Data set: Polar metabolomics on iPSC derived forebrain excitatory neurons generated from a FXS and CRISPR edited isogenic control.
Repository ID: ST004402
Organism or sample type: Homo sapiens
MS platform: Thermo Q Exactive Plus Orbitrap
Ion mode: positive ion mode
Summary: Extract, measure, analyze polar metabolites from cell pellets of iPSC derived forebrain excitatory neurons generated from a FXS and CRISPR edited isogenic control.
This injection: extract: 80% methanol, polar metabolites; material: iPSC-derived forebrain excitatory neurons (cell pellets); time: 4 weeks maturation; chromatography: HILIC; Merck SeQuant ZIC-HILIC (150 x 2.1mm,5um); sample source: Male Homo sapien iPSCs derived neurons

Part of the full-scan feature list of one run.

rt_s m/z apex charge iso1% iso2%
897 90.092 7.1e5 - - -
899 74.097 1.5e7 - - -
910 88.076 3.4e6 - - -
912 74.097 1.5e7 - - -
912 136.062 5.5e5 - - -
913 88.076 3.8e6 - - -
913 113.108 1.1e6 - - -
913 123.041 7.6e5 1 13 -
913 111.092 7.3e5 - - -
915 74.097 1.6e7 - - -
915 90.092 8.3e5 - - -
915 104.107 7.4e5 - - -
922 74.097 1.5e7 - - -
922 114.092 5.2e5 - - -
934 88.076 3.8e6 - - -
934 113.108 1.0e6 - - -
934 123.041 7.5e5 1 15 -
935 90.092 7.8e5 - - -
935 123.056 6.9e5 - - -
937 114.092 5.7e5 - - -
938 74.097 1.5e7 - - -
944 123.055 7.0e5 - - -
944 136.062 5.7e5 - - -
945 88.076 3.7e6 - - -
948 104.107 5.6e5 - - -
950 74.097 1.5e7 - - -
951 123.041 7.0e5 - - -
955 139.123 1.0e6 - - -
958 114.092 5.6e5 - - -
960 123.041 6.9e5 - - -
961 123.055 7.3e5 - - -
964 113.108 1.0e6 - - -
966 114.092 5.3e5 - - -
967 123.055 7.3e5 - - -
967 123.041 6.9e5 - - -
971 114.092 5.4e5 - - -
973 88.076 3.9e6 - - -
973 72.081 1.4e6 - - -
973 123.055 7.1e5 - - -
974 75.100 7.7e5 - - -
980 74.097 1.3e7 - - -
983 139.123 1.0e6 - - -
984 123.055 7.5e5 - - -
984 136.062 5.4e5 - - -
987 114.092 5.4e5 - - -
